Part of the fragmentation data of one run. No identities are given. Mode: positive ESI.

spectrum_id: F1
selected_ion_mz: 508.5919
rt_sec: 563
mzs: [119.084,173.124,227.123,268.299,281.191,364.708,378.124,383.187,461.350,468.357,498.196,499.854,506.566]
intensities: [73,90,96,76,59,100,80,69,71,98,94,71,61]

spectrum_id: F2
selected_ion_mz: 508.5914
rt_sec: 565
mzs: [155.061,184.894,226.950,236.985,240.234,243.938,261.134,271.320,306.899,327.205,438.226,463.246,465.386,486.977]
intensities: [74,72,63,72,66,60,60,63,63,100,60,63,68,65]

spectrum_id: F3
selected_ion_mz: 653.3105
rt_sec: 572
mzs: [226.948,335.139,379.921,407.222,422.251,503.245,504.249,508.277,535.268,537.255,551.265,552.270,579.259,580.273]
intensities: [30,32,53,33,35,46,39,48,100,31,34,51,51,33]

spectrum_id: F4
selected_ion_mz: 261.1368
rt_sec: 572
mzs: [150.815,181.120,203.939,228.963,259.038,259.088,259.116]
intensities: [74,86,53,73,67,100,94]

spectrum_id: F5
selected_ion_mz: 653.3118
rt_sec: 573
mzs: [226.951,422.248,465.224,466.228,504.254,521.282,522.280,535.271,536.264,549.273,552.273,566.283,579.262,620.398]
intensities: [74,93,85,89,72,67,75,98,77,88,82,100,68,75]

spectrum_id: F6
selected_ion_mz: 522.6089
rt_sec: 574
mzs: [184.897,242.293,268.302,270.312,320.871,323.056,336.931,345.915,357.243,447.818,453.064,456.111,519.316,520.575]
intensities: [42,40,40,100,39,42,47,39,39,48,45,45,73,40]

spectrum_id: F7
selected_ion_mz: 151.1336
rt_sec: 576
mzs: [103.053,104.112,120.081,121.092,132.089,134.097,135.037,135.104,136.106,148.112]
intensities: [21,15,19,23,20,17,26,100,33,20]

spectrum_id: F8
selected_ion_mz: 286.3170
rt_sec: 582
mzs: [136.119,148.932,158.112,171.064,218.915,232.039,240.237,261.906,262.906,268.267,268.301,284.225,284.289,284.333]
intensities: [37,43,37,37,33,37,48,31,34,35,34,38,100,32]

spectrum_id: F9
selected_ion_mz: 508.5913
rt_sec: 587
mzs: [144.076,155.068,200.103,200.954,216.894,226.948,239.110,256.298,288.922,306.885,375.196,414.958,490.205,506.570]
intensities: [45,64,50,48,42,100,48,43,48,58,72,49,43,53]

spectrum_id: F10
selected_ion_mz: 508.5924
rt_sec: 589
mzs: [111.119,158.964,247.795,320.190,344.716,374.893,402.203,425.212,436.241,442.879,443.868,471.109,499.858,506.562]
intensities: [79,81,80,83,64,86,77,74,74,70,70,100,91,86]

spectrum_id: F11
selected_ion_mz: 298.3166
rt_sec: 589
mzs: [154.927,162.052,184.884,232.976,295.984,296.168]
intensities: [100,77,58,60,82,87]

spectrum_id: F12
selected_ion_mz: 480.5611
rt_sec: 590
mzs: [127.145,137.008,137.124,140.067,201.067,206.885,312.158,341.925,395.141,437.684,441.303,477.316,478.321,478.780]
intensities: [60,61,73,49,53,48,69,64,55,54,99,100,48,49]

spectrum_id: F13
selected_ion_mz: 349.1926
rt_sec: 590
mzs: [119.932,218.179,262.238,318.664,331.253,347.230,347.323]
intensities: [51,57,100,51,68,71,51]

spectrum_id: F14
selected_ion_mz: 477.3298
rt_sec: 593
mzs: [93.091,135.009,171.063,172.117,240.265,242.290,253.016,254.290,270.321,327.262,419.246,459.279,473.357,475.330]
intensities: [54,67,63,64,61,85,60,88,54,57,58,100,54,75]

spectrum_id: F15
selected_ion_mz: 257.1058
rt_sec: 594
mzs: [133.079,163.014,181.061,185.051,211.126,214.949,226.135,255.150]
intensities: [77,85,94,94,100,81,89,83]

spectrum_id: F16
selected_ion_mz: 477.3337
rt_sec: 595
mzs: [173.087,178.114,209.043,240.901,256.299,292.222,417.219,441.268,442.255,452.023,474.774,475.160,475.308,475.785]
intensities: [81,61,64,66,100,60,58,66,64,76,88,67,70,63]

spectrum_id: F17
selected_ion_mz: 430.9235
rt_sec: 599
mzs: [158.963,184.890,195.140,226.952,325.045,365.094,368.167,397.741,398.356,413.326,415.253,429.207,429.279,429.318]
intensities: [19,7,7,100,9,7,8,7,7,9,14,10,11,8]

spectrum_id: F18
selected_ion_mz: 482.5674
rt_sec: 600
mzs: [139.935,180.095,242.287,254.148,256.297,267.264,338.145,423.217,441.335,449.779,467.814,474.796,479.330,480.548]
intensities: [5,5,8,7,5,6,4,5,4,4,5,5,7,100]

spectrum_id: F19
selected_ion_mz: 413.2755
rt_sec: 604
mzs: [117.072,131.089,135.116,145.108,159.119,213.165,216.182,226.952,235.245,255.205,301.143,395.371,396.375,410.468]
intensities: [51,49,48,45,88,49,67,46,46,43,65,100,45,52]

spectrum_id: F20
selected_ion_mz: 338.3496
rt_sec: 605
mzs: [97.101,121.101,123.118,128.107,135.125,139.110,142.121,151.150,163.154,254.242,282.281,303.305,321.315,322.316]
intensities: [20,29,17,19,19,26,18,18,18,19,18,58,100,34]

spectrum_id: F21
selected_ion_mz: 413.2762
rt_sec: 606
mzs: [109.102,133.099,159.114,160.117,161.136,267.267,301.138,302.146,320.158,374.040,395.371,396.380,410.478,411.485]
intensities: [100,72,35,32,37,32,54,33,36,49,83,35,32,55]

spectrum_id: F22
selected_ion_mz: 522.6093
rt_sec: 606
mzs: [184.886,187.837,236.914,268.299,270.313,323.693,451.373,452.375,453.371,474.306,507.545,508.487,520.445,520.576]
intensities: [82,59,53,61,90,70,73,100,83,61,57,56,59,83]

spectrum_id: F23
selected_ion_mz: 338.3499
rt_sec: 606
mzs: [100.079,122.113,125.100,142.124,149.135,153.125,153.166,167.177,191.185,205.194,219.206,303.301,321.314,323.326]
intensities: [24,19,23,20,20,28,21,19,22,24,19,62,100,20]

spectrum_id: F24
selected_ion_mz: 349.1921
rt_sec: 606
mzs: [137.934,158.966,237.141,280.886,283.129,347.130,347.163,347.208]
intensities: [100,65,82,65,84,47,82,61]

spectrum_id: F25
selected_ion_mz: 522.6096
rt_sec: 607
mzs: [158.964,184.889,249.096,270.317,320.865,322.860,375.269,388.851,438.276,451.374,452.373,485.782,520.350,520.570]
intensities: [23,23,23,100,27,23,24,56,27,67,36,24,34,60]

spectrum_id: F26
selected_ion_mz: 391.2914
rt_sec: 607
mzs: [122.102,149.025,165.173,168.035,252.875,254.881,305.217,323.203,350.903,388.437,389.114,389.163,389.247,389.304]
intensities: [15,100,15,16,12,12,15,14,14,16,13,14,30,13]

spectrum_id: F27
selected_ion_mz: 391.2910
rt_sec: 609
mzs: [149.022,168.037,183.951,226.949,254.884,279.155,330.239,369.233,371.243,389.172,389.236,389.264]
intensities: [96,52,43,68,99,79,43,43,52,100,73,52]

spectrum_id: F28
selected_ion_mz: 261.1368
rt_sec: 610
mzs: [90.980,259.077,259.121,259.281]
intensities: [53,100,83,38]

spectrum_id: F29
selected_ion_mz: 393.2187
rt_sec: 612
mzs: [149.036,167.033,183.056,183.175,226.958,294.134,313.171,327.932,329.245,337.304,374.290,391.195,391.283]
intensities: [64,82,60,89,95,66,77,90,76,56,68,100,63]

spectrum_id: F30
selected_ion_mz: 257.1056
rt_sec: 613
mzs: [177.082,189.061,190.003,219.168,255.151,255.173]
intensities: [100,69,66,69,60,71]

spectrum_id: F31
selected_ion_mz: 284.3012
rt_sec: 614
mzs: [126.968,158.967,160.150,166.963,195.115,210.883,217.090,226.946,227.177,241.884,243.879,262.070,264.894,282.072]
intensities: [58,72,53,52,71,61,53,100,57,53,61,70,58,54]

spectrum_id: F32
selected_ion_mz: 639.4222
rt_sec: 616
mzs: [214.144,226.948,265.965,327.208,367.258,388.852,395.252,400.253,430.271,473.002,492.309,507.299,569.302,606.906]
intensities: [52,100,34,40,41,34,38,47,35,38,40,34,59,44]

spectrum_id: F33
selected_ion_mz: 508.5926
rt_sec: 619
mzs: [177.114,188.091,210.118,226.946,243.922,305.993,306.894,324.371,359.202,371.179,437.247,441.304,505.345,506.453]
intensities: [42,41,42,100,44,42,39,40,42,48,68,48,44,57]

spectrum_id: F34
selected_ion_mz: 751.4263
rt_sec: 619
mzs: [176.979,226.950,266.964,337.110,441.308,550.314,693.345,694.343,709.379,710.381,711.378,712.381,713.369,749.490]
intensities: [12,33,11,11,12,12,11,13,100,52,89,37,11,10]

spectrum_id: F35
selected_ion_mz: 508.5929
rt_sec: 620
mzs: [158.961,173.155,188.104,216.923,237.074,252.867,306.890,371.216,408.183,459.893,505.163,505.327,506.161,506.308]
intensities: [89,60,62,95,66,58,100,54,61,58,53,67,64,56]

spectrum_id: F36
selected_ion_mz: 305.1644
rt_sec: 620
mzs: [129.986,149.019,189.970,238.908,295.186,303.102,303.131,303.164]
intensities: [35,34,32,32,29,100,38,38]

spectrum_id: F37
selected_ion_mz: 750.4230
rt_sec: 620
mzs: [155.053,200.947,256.970,265.957,694.343,695.353,695.544,709.378,709.581,710.378,711.378,712.385,746.842,747.849]
intensities: [8,7,7,7,11,7,7,100,7,32,47,15,9,8]

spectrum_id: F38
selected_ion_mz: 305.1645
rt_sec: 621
mzs: [86.894,145.122,174.141,183.034,212.253,213.242,231.081,237.997,238.956,242.972,249.181,303.104,303.136,303.197]
intensities: [33,45,41,35,33,37,45,41,33,43,47,65,100,34]

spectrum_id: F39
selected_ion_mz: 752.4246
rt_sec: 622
mzs: [158.963,226.953,265.962,430.903,655.354,709.376,710.297,710.380,711.380,712.374,713.390,750.000,750.395,752.417]
intensities: [13,9,10,15,9,100,9,54,76,23,9,10,9,10]

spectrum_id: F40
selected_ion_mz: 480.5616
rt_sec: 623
mzs: [228.259,243.938,247.300,267.150,279.151,306.899,348.206,439.287,442.318,443.269,454.005,460.280,460.777,478.240]
intensities: [47,81,57,54,51,44,44,69,100,46,44,48,56,55]

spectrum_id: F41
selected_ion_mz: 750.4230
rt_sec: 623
mzs: [199.094,207.071,329.236,544.359,548.388,625.342,653.634,693.363,709.381,710.384,711.382,712.383,746.838,747.844]
intensities: [7,8,7,9,7,9,7,9,100,50,59,21,14,21]

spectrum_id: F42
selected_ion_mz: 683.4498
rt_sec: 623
mzs: [108.079,200.949,226.949,227.958,243.947,255.193,265.954,320.857,420.878,463.048,509.233,523.583,613.415,622.861]
intensities: [96,81,81,83,96,100,87,83,91,83,91,89,91,89]

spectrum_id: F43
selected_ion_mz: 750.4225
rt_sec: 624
mzs: [226.950,241.080,614.845,658.369,693.343,695.371,709.274,709.381,710.383,711.373,712.379,736.968,746.826,747.844]
intensities: [11,9,8,9,14,9,7,100,46,61,33,10,11,10]

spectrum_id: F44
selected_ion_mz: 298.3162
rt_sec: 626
mzs: [90.974,122.097,129.979,133.085,158.959,167.148,184.884,185.894,194.079,226.955,253.875,273.784,281.203,296.166]
intensities: [57,57,79,56,84,68,100,65,56,63,65,65,57,66]

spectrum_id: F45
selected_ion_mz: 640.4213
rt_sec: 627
mzs: [122.093,125.943,150.134,281.931,283.254,331.169,505.323,506.796,569.311,608.421,618.383,638.335,638.599,638.656]
intensities: [76,93,100,80,84,91,84,91,76,96,76,84,80,93]

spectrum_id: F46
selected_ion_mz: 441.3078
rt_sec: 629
mzs: [141.049,158.961,171.002,176.889,226.952,238.910,242.845,251.180,340.168,364.278,374.209,438.239,439.251,439.333]
intensities: [45,100,55,45,56,47,52,45,46,71,43,52,73,47]

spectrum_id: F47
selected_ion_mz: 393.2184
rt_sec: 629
mzs: [167.033,226.953,238.913,256.973,281.687,332.170,362.190,374.907,390.180,390.247,391.158,391.257]
intensities: [43,100,64,53,41,42,70,59,50,53,67,38]

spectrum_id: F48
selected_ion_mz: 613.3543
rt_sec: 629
mzs: [158.966,264.004,271.077,308.997,321.863,333.121,346.214,381.288,441.147,609.357,610.396,610.667,611.339,611.419]
intensities: [32,33,52,30,32,30,32,37,34,31,31,31,43,100]

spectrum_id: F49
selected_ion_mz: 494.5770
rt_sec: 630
mzs: [158.960,184.888,226.949,261.156,279.185,288.915,362.927,427.285,430.090,450.817,463.275,464.240,483.233,492.787]
intensities: [45,24,100,25,24,33,35,25,23,20,24,20,24,21]

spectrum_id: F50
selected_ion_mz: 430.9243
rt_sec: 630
mzs: [90.977,149.030,158.965,161.008,184.893,221.135,226.952,227.951,252.880,294.942,345.153,428.258,429.248,429.317]
intensities: [9,8,19,9,9,8,100,8,8,8,8,9,9,17]

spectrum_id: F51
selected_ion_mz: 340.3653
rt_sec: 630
mzs: [124.116,267.264,268.974,270.314,273.106,301.138,319.077,338.339]
intensities: [63,63,62,100,66,65,58,63]

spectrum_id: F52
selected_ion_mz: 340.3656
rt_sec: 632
mzs: [135.002,270.973,295.036,338.340]
intensities: [100,73,93,61]

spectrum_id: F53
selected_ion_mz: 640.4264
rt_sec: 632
mzs: [118.152,128.953,199.088,225.077,226.955,227.108,283.263,311.294,538.764,569.319,572.347,620.677,638.570,638.675]
intensities: [59,44,45,51,70,44,60,49,48,55,44,56,44,100]

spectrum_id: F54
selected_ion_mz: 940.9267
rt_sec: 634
mzs: [226.947,227.949,265.966,430.909,437.177,438.843,458.367,522.597,523.596,524.598,610.859,634.868,810.871,817.811]
intensities: [29,10,11,10,7,7,9,100,38,9,7,7,7,7]

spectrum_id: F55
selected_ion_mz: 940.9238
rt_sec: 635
mzs: [226.951,352.243,442.300,455.287,498.897,498.938,521.408,522.597,523.597,524.604,525.611,526.610,634.877,636.850]
intensities: [21,10,7,7,15,7,7,100,58,12,7,7,15,8]

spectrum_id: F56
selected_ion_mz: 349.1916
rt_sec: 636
mzs: [118.968,151.096,155.100,169.084,218.179,227.204,273.195,307.250,319.966,331.246,347.137,347.168]
intensities: [59,46,61,57,60,46,48,52,49,56,59,100]

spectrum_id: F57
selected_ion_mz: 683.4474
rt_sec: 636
mzs: [90.976,123.166,226.952,248.236,252.883,265.960,311.704,362.933,517.262,599.257,679.492,681.341,681.418,681.590]
intensities: [44,70,100,38,43,79,45,44,49,44,40,49,40,38]

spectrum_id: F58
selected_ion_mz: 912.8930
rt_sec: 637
mzs: [226.951,242.922,265.959,315.167,362.926,427.860,441.295,442.303,469.973,494.564,495.567,496.571,498.909,606.886]
intensities: [11,4,4,4,7,4,4,4,5,100,34,8,4,4]

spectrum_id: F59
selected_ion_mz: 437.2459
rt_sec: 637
mzs: [101.012,126.117,178.085,184.886,229.903,252.872,302.178,320.864,321.862,374.267,388.056,414.302,434.296,435.311]
intensities: [66,62,63,100,51,94,48,68,52,71,51,52,77,58]

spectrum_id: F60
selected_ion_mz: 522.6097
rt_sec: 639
mzs: [108.080,168.993,184.884,268.295,270.317,362.927,379.929,441.295,456.833,465.540,518.578,520.504,520.575,520.776]
intensities: [86,50,96,55,100,65,54,64,60,51,50,53,63,57]

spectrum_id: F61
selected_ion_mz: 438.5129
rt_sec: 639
mzs: [133.088,189.011,208.218,214.250,232.895,233.110,242.287,253.884,287.135,306.891,361.707,371.163,406.212,433.916]
intensities: [69,56,85,59,54,50,54,51,62,51,51,100,64,60]

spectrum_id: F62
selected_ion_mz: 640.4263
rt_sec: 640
mzs: [226.949,278.125,283.263,301.218,381.152,405.270,469.926,471.787,576.439,588.302,595.866,623.934,637.559,638.612]
intensities: [100,84,93,90,76,76,76,81,78,95,88,79,78,81]

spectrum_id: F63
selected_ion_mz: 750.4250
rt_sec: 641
mzs: [226.951,613.333,631.417,653.321,693.354,694.352,709.380,710.382,710.522,711.378,712.380,713.384,746.849,747.846]
intensities: [1,1,1,1,5,2,100,51,1,68,21,3,2,2]

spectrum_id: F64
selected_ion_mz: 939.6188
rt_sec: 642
mzs: [158.962,219.074,226.951,270.982,362.932,430.915,510.617,522.595,523.601,524.596,622.294,634.878,661.401,770.866]
intensities: [16,11,24,10,18,10,12,100,69,24,10,10,16,10]

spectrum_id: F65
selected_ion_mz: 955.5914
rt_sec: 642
mzs: [216.913,226.951,247.103,265.967,301.204,312.284,353.070,359.882,419.328,442.858,498.902,516.878,553.128,673.918]
intensities: [31,100,23,59,22,23,23,24,25,27,36,23,24,28]

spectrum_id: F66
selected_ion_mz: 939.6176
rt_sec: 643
mzs: [158.964,220.174,226.951,265.966,362.931,498.888,522.597,523.600,525.611,584.255,634.877,702.865,749.431,934.632]
intensities: [20,12,28,15,11,9,100,67,13,9,11,9,12,10]

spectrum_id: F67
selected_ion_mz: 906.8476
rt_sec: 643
mzs: [158.962,226.951,294.938,362.922,430.910,494.566,498.914,634.880,636.886,702.875,770.849,843.512,903.563,904.558]
intensities: [17,100,16,13,13,48,23,14,11,24,18,10,40,17]

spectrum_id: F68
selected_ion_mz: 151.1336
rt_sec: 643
mzs: [73.012,98.963,106.064,108.083,117.942,121.086,122.090,134.098,134.949,135.104,136.106,137.120,148.115,151.133]
intensities: [6,7,6,8,7,7,8,29,6,100,6,7,6,24]

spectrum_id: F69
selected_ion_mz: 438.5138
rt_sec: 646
mzs: [146.063,158.838,165.017,186.217,214.254,215.255,226.958,233.913,243.295,315.160,316.172,322.862,337.147,397.963]
intensities: [82,79,88,79,82,79,82,82,88,93,84,82,100,82]

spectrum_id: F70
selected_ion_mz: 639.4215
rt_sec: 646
mzs: [283.266,283.836,311.295,315.178,338.973,364.933,378.896,441.292,472.907,553.301,569.316,570.311,603.332,620.647]
intensities: [97,58,65,61,57,93,58,56,56,100,91,72,60,56]

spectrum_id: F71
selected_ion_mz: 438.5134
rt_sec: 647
mzs: [149.015,186.231,214.253,242.284,243.301,270.318,288.130,302.968,305.095,315.155,357.097,372.995,384.957,435.310]
intensities: [45,56,100,78,46,53,43,55,44,71,55,48,51,48]

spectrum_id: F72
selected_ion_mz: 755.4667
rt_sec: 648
mzs: [158.966,226.952,280.905,695.346,696.356,698.362,709.375,710.383,711.378,712.381,713.384,751.502,752.399,753.425]
intensities: [5,5,4,11,2,3,4,39,100,61,13,3,3,6]

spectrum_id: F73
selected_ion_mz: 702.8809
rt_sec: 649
mzs: [158.965,226.951,252.887,265.983,285.066,345.155,362.925,430.916,431.923,498.902,566.885,634.875,700.382,701.376]
intensities: [32,62,10,8,9,13,29,100,16,9,21,15,11,15]

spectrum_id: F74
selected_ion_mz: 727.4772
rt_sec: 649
mzs: [239.236,252.877,305.175,307.233,351.027,420.890,424.782,456.832,457.838,524.820,723.493,724.525,725.405,725.520]
intensities: [59,57,86,55,52,64,69,52,55,66,59,56,60,100]

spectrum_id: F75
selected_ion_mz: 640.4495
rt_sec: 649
mzs: [116.900,226.952,261.127,283.266,284.274,447.907,618.022,618.359,629.963,637.377,638.338,638.396,638.596,638.683]
intensities: [61,100,52,72,51,61,52,56,53,82,67,94,62,72]

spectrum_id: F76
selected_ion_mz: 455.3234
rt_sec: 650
mzs: [107.965,181.962,198.224,231.248,252.880,297.210,310.205,312.168,353.275,371.170,437.393,453.206,453.292,453.808]
intensities: [35,45,35,35,36,35,32,32,33,35,34,57,100,55]

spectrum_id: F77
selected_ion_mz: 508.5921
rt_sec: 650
mzs: [165.173,170.890,226.953,252.867,256.300,306.893,315.164,372.156,382.404,407.251,441.293,442.313,486.919,506.259]
intensities: [24,23,31,19,19,19,20,22,19,20,100,25,20,25]

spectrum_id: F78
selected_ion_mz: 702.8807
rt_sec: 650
mzs: [44.919,158.964,226.952,265.961,345.158,361.897,362.926,430.913,480.572,498.901,566.890,698.968,699.385,699.421]
intensities: [10,39,100,16,13,10,15,79,9,28,16,10,10,13]

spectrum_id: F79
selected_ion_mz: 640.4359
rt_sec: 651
mzs: [144.073,226.955,230.927,248.005,265.969,283.257,300.958,311.297,320.910,374.125,502.893,569.308,570.330,638.760]
intensities: [63,84,57,54,93,71,52,55,54,57,53,79,52,100]

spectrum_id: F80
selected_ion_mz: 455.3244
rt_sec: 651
mzs: [184.892,187.030,204.994,252.871,253.881,315.159,320.864,336.051,347.163,413.263,419.254,452.222,453.221,453.298]
intensities: [84,49,62,48,57,75,100,54,50,85,62,91,100,52]

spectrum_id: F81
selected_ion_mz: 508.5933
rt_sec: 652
mzs: [214.072,215.089,226.950,282.316,336.821,377.137,422.725,437.244,441.294,442.290,450.796,466.300,506.338,506.556]
intensities: [52,42,70,58,47,51,51,66,100,65,41,41,49,46]

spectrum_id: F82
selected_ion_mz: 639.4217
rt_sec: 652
mzs: [158.967,221.143,226.951,252.121,265.970,300.886,311.296,348.061,362.924,391.187,419.894,432.922,636.318,636.468]
intensities: [43,43,100,49,46,44,63,47,64,45,45,56,47,48]

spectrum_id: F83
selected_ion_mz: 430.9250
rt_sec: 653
mzs: [90.974,149.023,158.964,184.889,197.983,226.952,228.973,294.941,297.066,313.298,320.868,365.103,386.192,429.317]
intensities: [9,14,26,5,5,100,5,6,4,5,5,6,4,13]

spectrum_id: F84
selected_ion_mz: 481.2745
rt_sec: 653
mzs: [93.068,217.096,219.112,226.952,244.211,270.327,276.163,284.299,434.331,441.298,441.393,442.302,447.288,479.243]
intensities: [9,8,9,9,11,9,10,9,10,100,10,33,8,13]

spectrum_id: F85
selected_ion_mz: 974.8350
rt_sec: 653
mzs: [158.969,226.953,265.956,351.112,362.924,495.582,564.834,566.890,702.855,770.836,838.834,872.849,906.841,971.676]
intensities: [12,100,17,14,46,10,12,20,17,21,17,13,13,14]

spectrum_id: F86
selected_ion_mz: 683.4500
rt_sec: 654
mzs: [129.988,209.055,222.881,226.950,271.999,322.313,325.077,326.165,346.800,414.014,441.301,494.564,598.361,679.495]
intensities: [57,61,71,82,65,49,100,54,53,51,47,49,61,61]

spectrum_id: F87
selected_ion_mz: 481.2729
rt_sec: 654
mzs: [209.052,228.896,246.109,257.068,265.973,284.292,297.272,365.944,372.164,411.230,441.295,442.296,456.268,474.289]
intensities: [16,18,18,17,17,17,17,16,15,18,100,42,16,21]

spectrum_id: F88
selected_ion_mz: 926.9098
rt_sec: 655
mzs: [216.929,226.951,227.958,243.942,423.077,494.565,495.568,497.568,508.579,634.883,762.859,860.253,922.005,923.017]
intensities: [5,28,5,7,5,100,40,6,9,5,5,6,8,13]

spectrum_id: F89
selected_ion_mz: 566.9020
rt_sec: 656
mzs: [90.985,137.106,158.965,226.952,252.902,283.316,294.937,362.926,363.929,430.911,431.920,563.371,564.344,565.361]
intensities: [14,21,42,75,14,13,48,100,18,93,14,21,22,28]

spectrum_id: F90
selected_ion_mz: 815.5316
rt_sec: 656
mzs: [150.127,226.951,243.938,266.974,268.965,294.939,461.901,472.894,488.823,583.879,671.450,734.355,813.547,813.667]
intensities: [52,100,37,25,31,47,36,32,24,25,27,27,25,25]

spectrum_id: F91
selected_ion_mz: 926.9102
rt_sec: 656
mzs: [116.033,158.963,226.951,265.993,345.914,388.847,438.501,456.914,494.565,495.568,496.573,508.576,922.021,923.007]
intensities: [4,16,22,4,4,5,5,5,100,31,16,8,9,25]

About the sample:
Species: Cyanobacteria
Mass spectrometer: maXis
Preparation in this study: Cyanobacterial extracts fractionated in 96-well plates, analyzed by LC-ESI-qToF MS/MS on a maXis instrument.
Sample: method: LC-ESI-qToF MS/MS, maXis
Dataset: Cyanobacteria
